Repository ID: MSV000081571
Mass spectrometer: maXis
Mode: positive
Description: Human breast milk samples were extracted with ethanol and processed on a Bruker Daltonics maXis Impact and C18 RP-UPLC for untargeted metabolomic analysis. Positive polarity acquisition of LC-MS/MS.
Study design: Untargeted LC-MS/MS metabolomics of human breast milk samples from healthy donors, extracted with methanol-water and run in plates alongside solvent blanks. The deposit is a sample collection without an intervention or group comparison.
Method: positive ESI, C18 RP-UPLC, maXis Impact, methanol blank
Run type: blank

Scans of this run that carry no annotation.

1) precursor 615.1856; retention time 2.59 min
    301.0723 157
    337.1052 999
    338.1071 166

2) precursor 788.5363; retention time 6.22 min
    133.1051 67
    166.0203 67
    184.0724 999
    515.6566 71
    534.9263 79
    603.5290 306
    604.5380 548
    605.0278 78
    605.5561 108
    730.9966 67

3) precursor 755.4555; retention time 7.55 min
    184.0745 822
    218.0849 72
    248.2105 65
    365.0787 76
    570.5198 153
    591.1169 77
    694.5190 62
    709.9786 80
    753.0668 66
    755.4521 999

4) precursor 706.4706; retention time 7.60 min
    165.0898 104
    184.0741 999
    291.2364 276
    293.2045 86
    347.8993 81
    409.8376 73
    481.0006 97
    521.8273 76
    574.3901 76
    704.5829 73

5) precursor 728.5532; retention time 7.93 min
    96.0433 60
    115.9643 51
    184.0747 999
    294.3186 64
    325.2684 50
    337.2757 310
    338.2778 158
    339.2891 126
    390.2733 59
    393.3037 50

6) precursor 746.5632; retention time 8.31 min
    109.1034 173
    184.0739 545
    185.0804 58
    265.2536 120
    267.2777 57
    385.2753 222
    603.5361 999
    604.5396 503
    605.5480 448
    606.5486 116

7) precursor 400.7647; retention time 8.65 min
    86.0962 249
    124.9966 91
    163.0186 106
    184.0731 999
    185.0832 105
    234.0488 96
    257.9941 85
    264.2679 84
    293.1538 104
    337.2060 85

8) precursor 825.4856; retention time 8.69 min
    184.0753 323
    206.0553 110
    305.9831 999
    306.9806 186
    307.9827 84
    645.5021 95
    648.4717 74
    707.5508 100
    764.5846 86
    825.4778 180

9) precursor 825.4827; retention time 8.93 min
    109.1022 90
    184.0732 395
    246.8977 51
    303.9889 153
    305.9838 999
    306.9804 146
    323.9930 60
    478.3326 76
    607.3540 55
    825.4814 141

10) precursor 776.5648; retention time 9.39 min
    97.1027 72
    131.1057 68
    135.1148 131
    164.0071 100
    184.0733 999
    337.1739 74
    387.2953 398
    388.2995 214
    389.3070 349
    390.2845 88

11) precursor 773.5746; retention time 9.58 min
    175.1325 151
    184.0736 999
    387.2892 259
    389.2551 155
    447.2959 174
    563.3763 264
    629.5549 562
    630.5531 576
    631.5657 276
    632.5609 216

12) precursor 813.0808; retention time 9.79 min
    117.0902 157
    184.0740 999
    389.2450 147
    447.2957 299
    503.3144 155
    505.3380 225
    563.3807 267
    621.4135 189
    679.4549 138
    680.4643 161

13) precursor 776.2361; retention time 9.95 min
    167.0552 174
    223.0635 297
    285.0095 232
    299.0604 644
    300.0617 190
    355.0711 999
    356.0699 289
    359.0286 404
    371.1041 266
    429.0923 198

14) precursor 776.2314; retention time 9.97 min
    223.0608 317
    285.0078 219
    299.0641 456
    300.0612 186
    355.0709 999
    356.0722 280
    359.0321 369
    360.0276 217
    371.1042 184
    429.0884 166

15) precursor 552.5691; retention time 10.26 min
    197.1339 131
    199.1488 135
    225.0515 89
    254.2013 77
    268.3014 999
    269.3068 267
    284.2944 143
    534.5599 254
    535.5640 135
    550.6247 178

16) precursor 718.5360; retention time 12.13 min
    184.0742 308
    239.2406 49
    313.2718 31
    339.2910 49
    575.5046 59
    577.5182 999
    578.5225 473
    579.5224 61
